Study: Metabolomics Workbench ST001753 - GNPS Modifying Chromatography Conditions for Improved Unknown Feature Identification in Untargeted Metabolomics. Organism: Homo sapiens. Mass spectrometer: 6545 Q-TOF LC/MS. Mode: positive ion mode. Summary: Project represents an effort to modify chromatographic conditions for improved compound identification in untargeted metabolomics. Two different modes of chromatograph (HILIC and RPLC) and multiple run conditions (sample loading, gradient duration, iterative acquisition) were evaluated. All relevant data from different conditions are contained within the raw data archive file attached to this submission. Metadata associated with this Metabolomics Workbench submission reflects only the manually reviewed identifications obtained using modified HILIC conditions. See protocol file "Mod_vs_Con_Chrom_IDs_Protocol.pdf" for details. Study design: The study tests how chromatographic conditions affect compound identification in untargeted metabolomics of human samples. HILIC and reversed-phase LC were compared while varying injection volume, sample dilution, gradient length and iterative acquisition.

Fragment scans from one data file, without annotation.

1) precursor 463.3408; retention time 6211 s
211.129 , 8 | 239.160 , 100 | 240.164 , 5 | 247.165 , 20 | 275.197 , 5 | 463.338 , 58

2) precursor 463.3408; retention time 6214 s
211.131 , 4 | 239.161 , 100 | 240.164 , 4 | 247.166 , 19 | 463.339 , 35

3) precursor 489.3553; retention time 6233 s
59.059 , 1 | 60.080 , 1 | 85.101 , 1 | 90.974 , 2 | 125.061 , 1 | 179.146 , 1 | 207.094 , 1 | 209.112 , 5 | 211.129 , 11 | 219.135 , 1 | 237.146 , 27 | 238.148 , 1 | 239.158 , 5 | 245.151 , 2 | 246.150 , 4 | 247.165 , 4 | 263.161 , 1 | 264.161 , 4 | 265.110 , 1 | 265.179 , 6 | 266.124 , 1 | 273.180 , 1 | 275.197 , 7 | 276.197 , 1 | 282.953 , 1 | 301.211 , 4 | 303.232 , 2 | 307.128 , 1 | 319.221 , 3 | 321.237 , 5 | 339.231 , 1 | 339.301 , 1 | 362.318 , 1 | 445.276 , 1 | 445.364 , 3 | 489.353 , 100

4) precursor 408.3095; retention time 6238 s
81.019 , 100 | 94.026 , 25 | 95.035 , 4 | 108.043 , 8 | 122.057 , 7 | 136.073 , 8 | 137.081 , 3 | 150.089 , 10 | 151.096 , 5 | 164.104 , 11 | 165.110 , 4 | 178.119 , 16 | 179.127 , 3 | 192.134 , 4 | 206.151 , 11 | 221.174 , 21 | 248.161 , 6 | 250.176 , 61 | 266.172 , 6 | 362.305 , 3

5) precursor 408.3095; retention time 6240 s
81.018 , 100 | 94.026 , 24 | 95.034 , 9 | 108.041 , 8 | 122.057 , 5 | 136.073 , 9 | 137.081 , 4 | 150.089 , 5 | 164.104 , 11 | 178.119 , 12 | 179.127 , 3 | 192.135 , 7 | 206.150 , 11 | 221.174 , 11 | 248.160 , 5 | 250.176 , 48 | 251.181 , 3 | 266.172 , 6

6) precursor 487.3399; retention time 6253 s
151.109 , 3 | 195.095 , 4 | 207.100 , 7 | 209.114 , 28 | 235.131 , 4 | 237.145 , 100 | 239.160 , 3 | 245.148 , 18 | 247.166 , 4 | 263.160 , 9 | 265.178 , 7 | 273.182 , 20 | 301.211 , 32 | 302.215 , 5 | 303.228 , 4 | 319.225 , 3 | 361.302 , 4 | 445.262 , 4 | 469.358 , 4 | 487.337 , 50

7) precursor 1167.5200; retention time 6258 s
583.254 , 100 | 584.257 , 12 | 869.384 , 7 | 1167.514 , 18

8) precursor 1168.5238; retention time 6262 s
583.253 , 90 | 584.257 , 100 | 585.263 , 9 | 869.387 , 4 | 870.386 , 12 | 1168.519 , 33

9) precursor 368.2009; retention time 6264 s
109.980 , 21 | 113.977 , 14 | 127.990 , 14 | 138.014 , 14 | 141.970 , 67 | 150.015 , 16 | 155.985 , 100 | 162.010 , 15 | 170.002 , 96 | 183.006 , 17 | 184.018 , 22 | 192.021 , 14 | 192.059 , 17 | 196.018 , 18 | 198.033 , 17 | 206.037 , 15 | 212.050 , 43 | 224.048 , 41 | 226.062 , 20 | 237.054 , 51 | 238.065 , 37 | 239.072 , 16 | 240.078 , 15 | 250.064 , 27 | 251.071 , 70 | 252.081 , 78 | 254.093 , 24 | 265.087 , 45 | 266.096 , 45 | 267.103 , 26 | 279.102 , 35 | 280.113 , 36 | 294.127 , 14 | 307.132 , 43 | 334.155 , 35 | 336.170 , 29

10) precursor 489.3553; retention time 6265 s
74.096 , 2 | 191.102 , 2 | 209.113 , 17 | 211.129 , 12 | 237.144 , 2 | 239.160 , 37 | 240.161 , 1 | 247.236 , 1 | 249.174 , 1 | 265.176 , 4 | 273.181 , 8 | 301.214 , 3 | 303.230 , 3 | 321.237 , 7 | 471.338 , 1 | 489.354 , 100

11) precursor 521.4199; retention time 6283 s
43.055 , 12 | 55.055 , 15 | 57.070 , 29 | 69.070 , 19 | 71.086 , 17 | 79.056 , 14 | 81.069 , 31 | 83.085 , 24 | 95.086 , 32 | 97.101 , 20 | 101.059 , 40 | 104.106 , 18 | 105.070 , 15 | 111.044 , 92 | 111.116 , 22 | 123.117 , 19 | 129.055 , 40 | 133.102 , 17 | 137.059 , 12 | 137.132 , 12 | 151.113 , 19 | 163.146 , 13 | 175.147 , 12 | 184.073 , 24 | 205.160 , 14 | 223.170 , 15 | 245.226 , 15 | 375.360 , 22 | 391.355 , 25 | 441.355 , 27 | 457.406 , 19 | 467.385 , 71 | 485.397 , 58 | 486.401 , 13 | 503.408 , 100 | 521.414 , 85

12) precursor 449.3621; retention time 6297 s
57.070 , 25 | 67.055 , 12 | 81.069 , 17 | 93.070 , 14 | 95.085 , 14 | 97.100 , 18 | 109.101 , 11 | 119.083 , 11 | 123.116 , 8 | 125.094 , 8 | 131.085 , 14 | 163.149 , 9 | 189.160 , 10 | 201.163 , 8 | 237.185 , 10 | 257.225 , 11 | 261.224 , 11 | 261.255 , 8 | 277.216 , 12 | 279.231 , 11 | 299.269 , 10 | 301.212 , 8 | 307.262 , 14 | 319.264 , 12 | 343.250 , 8 | 381.294 , 10 | 385.340 , 11 | 389.341 , 55 | 395.328 , 19 | 403.355 , 85 | 404.356 , 12 | 413.340 , 91 | 414.346 , 15 | 431.349 , 100 | 432.355 , 15 | 449.357 , 61

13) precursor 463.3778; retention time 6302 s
57.070 , 8 | 71.087 , 3 | 81.070 , 4 | 85.101 , 4 | 93.069 , 8 | 95.086 , 7 | 107.084 , 4 | 109.101 , 6 | 123.117 , 3 | 131.085 , 4 | 135.080 , 7 | 137.058 , 6 | 149.096 , 5 | 153.090 , 5 | 161.133 , 3 | 163.147 , 17 | 167.069 , 5 | 167.107 , 10 | 177.090 , 11 | 177.164 , 3 | 179.069 , 11 | 187.148 , 8 | 205.157 , 21 | 223.169 , 26 | 247.167 , 4 | 385.346 , 3 | 393.314 , 3 | 399.359 , 3 | 403.356 , 13 | 411.325 , 5 | 417.370 , 3 | 427.356 , 8 | 445.366 , 42 | 446.371 , 5 | 447.346 , 4 | 463.374 , 100

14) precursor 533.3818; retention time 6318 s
253.140 , 52 | 255.155 , 100 | 256.162 , 4 | 301.211 , 10 | 533.380 , 33

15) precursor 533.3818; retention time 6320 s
251.127 , 3 | 253.140 , 100 | 255.155 , 86 | 256.158 , 4 | 301.211 , 7 | 303.229 , 5 | 533.380 , 66

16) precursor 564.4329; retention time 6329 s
247.166 , 5 | 248.169 , 3 | 339.249 , 42 | 340.253 , 52 | 341.256 , 2 | 564.431 , 100

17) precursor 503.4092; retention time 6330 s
43.054 , 4 | 55.054 , 4 | 57.070 , 3 | 67.055 , 3 | 69.070 , 7 | 81.070 , 5 | 83.085 , 6 | 85.063 , 2 | 95.085 , 5 | 97.100 , 3 | 109.101 , 7 | 119.085 , 3 | 135.115 , 4 | 145.099 , 3 | 161.131 , 2 | 177.163 , 3 | 179.107 , 2 | 205.156 , 3 | 221.153 , 3 | 223.167 , 5 | 245.223 , 3 | 249.179 , 2 | 333.279 , 5 | 347.292 , 6 | 359.292 , 4 | 361.310 , 2 | 369.275 , 3 | 371.290 , 6 | 389.303 , 4 | 407.313 , 2 | 449.375 , 7 | 457.401 , 4 | 467.387 , 25 | 485.397 , 18 | 486.396 , 3 | 503.405 , 100

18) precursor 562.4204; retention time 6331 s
247.165 , 6 | 339.249 , 64 | 562.415 , 100

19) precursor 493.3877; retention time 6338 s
47.068 , 10 | 57.070 , 18 | 67.054 , 24 | 69.069 , 14 | 81.070 , 11 | 83.049 , 15 | 83.086 , 23 | 85.101 , 10 | 107.086 , 20 | 123.116 , 12 | 127.074 , 16 | 145.099 , 11 | 149.131 , 14 | 163.148 , 13 | 165.162 , 10 | 175.147 , 13 | 179.142 , 12 | 211.131 , 17 | 213.129 , 10 | 240.164 , 15 | 245.223 , 12 | 273.257 , 10 | 287.234 , 12 | 299.238 , 19 | 305.247 , 25 | 359.294 , 13 | 397.344 , 12 | 405.369 , 32 | 415.354 , 100 | 416.357 , 12 | 421.342 , 14 | 429.369 , 21 | 433.367 , 70 | 439.358 , 31 | 457.365 , 57 | 475.379 , 40

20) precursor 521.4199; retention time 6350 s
57.070 , 13 | 67.055 , 6 | 69.070 , 13 | 71.086 , 10 | 81.069 , 6 | 83.085 , 18 | 95.086 , 12 | 97.101 , 26 | 101.060 , 23 | 107.086 , 5 | 111.044 , 39 | 111.117 , 9 | 119.085 , 7 | 123.117 , 5 | 125.132 , 5 | 129.055 , 18 | 137.132 , 7 | 151.111 , 6 | 161.130 , 5 | 163.148 , 6 | 167.141 , 7 | 175.149 , 5 | 177.162 , 7 | 179.142 , 5 | 181.157 , 6 | 223.169 , 21 | 245.226 , 15 | 263.236 , 19 | 343.263 , 5 | 375.358 , 7 | 391.353 , 8 | 457.404 , 11 | 467.387 , 23 | 485.397 , 18 | 503.408 , 33 | 521.415 , 100

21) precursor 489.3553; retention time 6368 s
209.112 , 7 | 219.133 , 4 | 237.145 , 100 | 238.148 , 3 | 247.165 , 34 | 265.177 , 43 | 275.197 , 19 | 293.206 , 8 | 321.237 , 6 | 489.353 , 43

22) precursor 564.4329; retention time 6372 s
247.164 , 2 | 339.250 , 39 | 340.253 , 46 | 341.257 , 2 | 564.431 , 100

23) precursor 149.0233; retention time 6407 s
65.055 , 100 | 93.051 , 69 | 121.047 , 45

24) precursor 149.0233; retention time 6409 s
65.055 , 100 | 93.051 , 68 | 121.047 , 42

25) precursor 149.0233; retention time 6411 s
65.055 , 100 | 93.051 , 59 | 121.047 , 42

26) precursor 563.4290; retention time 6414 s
247.184 , 4 | 283.205 , 84 | 284.209 , 5 | 303.246 , 4 | 339.267 , 100 | 340.270 , 6

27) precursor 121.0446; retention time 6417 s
52.020 , 7 | 55.056 , 4 | 65.041 , 100 | 67.032 , 26 | 77.041 , 10 | 93.036 , 12 | 93.071 , 5 | 94.042 , 90

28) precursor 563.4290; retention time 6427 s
95.085 , 2 | 104.107 , 2 | 163.109 , 2 | 247.165 , 3 | 283.188 , 15 | 284.186 , 3 | 339.249 , 50 | 340.249 , 3 | 522.364 , 2 | 527.400 , 2 | 545.419 , 2 | 563.426 , 100

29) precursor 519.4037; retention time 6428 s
55.055 , 7 | 69.070 , 6 | 81.070 , 12 | 85.101 , 5 | 95.086 , 16 | 97.063 , 5 | 97.101 , 9 | 99.081 , 7 | 109.102 , 5 | 111.043 , 5 | 115.039 , 10 | 119.084 , 10 | 121.100 , 6 | 125.096 , 12 | 137.132 , 7 | 145.101 , 8 | 159.117 , 6 | 161.132 , 9 | 171.101 , 15 | 187.147 , 9 | 189.163 , 8 | 219.208 , 6 | 223.169 , 6 | 243.210 , 7 | 313.287 , 7 | 331.298 , 8 | 367.264 , 5 | 385.310 , 16 | 389.345 , 8 | 395.280 , 6 | 405.372 , 6 | 465.371 , 22 | 483.381 , 24 | 501.392 , 50 | 502.397 , 5 | 519.398 , 100

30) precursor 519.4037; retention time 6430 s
46.065 , 5 | 69.071 , 6 | 79.055 , 5 | 81.069 , 5 | 87.043 , 5 | 97.101 , 7 | 99.081 , 7 | 104.106 , 9 | 109.103 , 5 | 115.037 , 10 | 123.116 , 5 | 125.097 , 7 | 131.085 , 7 | 145.102 , 7 | 147.116 , 9 | 161.093 , 5 | 171.101 , 14 | 184.072 , 18 | 189.126 , 5 | 231.208 , 6 | 279.230 , 5 | 291.232 , 5 | 313.287 , 7 | 331.298 , 11 | 347.294 , 5 | 385.308 , 20 | 389.340 , 7 | 405.298 , 5 | 405.370 , 8 | 447.364 , 6 | 455.388 , 5 | 460.251 , 8 | 465.373 , 20 | 483.381 , 20 | 501.392 , 58 | 519.398 , 100

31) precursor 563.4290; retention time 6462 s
67.055 , 1 | 281.172 , 1 | 283.187 , 16 | 284.190 , 1 | 303.229 , 1 | 311.222 , 1 | 339.247 , 1 | 545.417 , 1 | 563.427 , 100

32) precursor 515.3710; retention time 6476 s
247.166 , 100 | 248.168 , 5 | 263.160 , 4 | 265.176 , 75 | 266.180 , 4 | 273.181 , 58 | 291.192 , 23 | 515.368 , 8

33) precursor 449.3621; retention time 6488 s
67.054 , 8 | 69.070 , 15 | 81.071 , 14 | 93.069 , 7 | 95.085 , 10 | 97.064 , 7 | 97.100 , 6 | 105.071 , 7 | 107.086 , 8 | 109.100 , 6 | 123.115 , 4 | 137.130 , 5 | 151.110 , 5 | 151.146 , 7 | 157.104 , 5 | 161.095 , 5 | 171.116 , 5 | 177.126 , 8 | 199.144 , 6 | 203.141 , 5 | 243.206 , 5 | 279.229 , 7 | 283.245 , 7 | 287.233 , 5 | 289.250 , 8 | 307.224 , 12 | 319.264 , 9 | 333.278 , 6 | 343.262 , 6 | 389.338 , 6 | 395.333 , 6 | 403.356 , 32 | 413.339 , 53 | 414.348 , 5 | 431.351 , 39 | 449.358 , 100

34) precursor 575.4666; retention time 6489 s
67.054 , 13 | 69.069 , 7 | 81.070 , 24 | 83.086 , 11 | 95.085 , 12 | 97.100 , 13 | 121.102 , 19 | 137.132 , 11 | 139.111 , 31 | 149.095 , 9 | 149.131 , 8 | 161.131 , 13 | 171.101 , 15 | 173.133 , 8 | 175.147 , 15 | 185.117 , 41 | 213.163 , 7 | 261.218 , 8 | 265.215 , 8 | 277.218 , 10 | 279.230 , 70 | 293.246 , 18 | 305.245 , 12 | 319.261 , 8 | 373.342 , 8 | 389.342 , 33 | 401.337 , 7 | 403.355 , 8 | 413.339 , 8 | 425.338 , 11 | 435.346 , 9 | 461.360 , 40 | 521.436 , 8 | 539.444 , 31 | 557.456 , 100 | 558.457 , 19

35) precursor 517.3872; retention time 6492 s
237.145 , 100 | 238.148 , 3 | 303.228 , 12 | 321.240 , 4 | 517.386 , 32

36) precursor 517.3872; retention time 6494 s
219.134 , 4 | 237.145 , 100 | 238.149 , 5 | 303.227 , 17 | 321.238 , 8 | 517.386 , 45

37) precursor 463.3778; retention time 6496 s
57.070 , 48 | 69.070 , 21 | 71.086 , 25 | 81.069 , 7 | 83.086 , 10 | 85.102 , 18 | 93.068 , 13 | 95.084 , 10 | 97.101 , 16 | 107.084 , 8 | 109.098 , 6 | 111.118 , 11 | 127.075 , 41 | 139.074 , 62 | 151.075 , 12 | 163.110 , 6 | 167.069 , 16 | 173.132 , 7 | 177.091 , 20 | 203.143 , 9 | 223.168 , 7 | 277.215 , 7 | 287.197 , 7 | 301.289 , 8 | 319.298 , 32 | 347.327 , 22 | 361.260 , 6 | 373.306 , 13 | 403.359 , 13 | 409.346 , 7 | 417.371 , 40 | 427.359 , 21 | 431.345 , 6 | 445.366 , 75 | 446.369 , 8 | 463.374 , 100

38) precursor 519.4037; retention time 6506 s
239.161 , 100 | 240.164 , 5 | 295.227 , 4 | 303.228 , 20 | 501.393 , 9 | 519.400 , 76

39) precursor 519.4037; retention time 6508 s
67.055 , 3 | 104.107 , 3 | 239.161 , 91 | 240.166 , 8 | 303.228 , 23 | 483.384 , 3 | 501.391 , 11 | 519.400 , 100

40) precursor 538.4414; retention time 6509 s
57.070 , 4 | 81.070 , 3 | 97.101 , 3 | 104.107 , 100 | 111.045 , 4 | 111.117 , 4 | 125.000 , 3 | 184.073 , 8 | 221.150 , 4 | 223.168 , 7 | 245.225 , 3 | 263.237 , 5 | 391.356 , 12 | 467.389 , 8 | 485.399 , 8 | 503.408 , 31 | 504.410 , 5 | 521.419 , 30 | 522.422 , 4
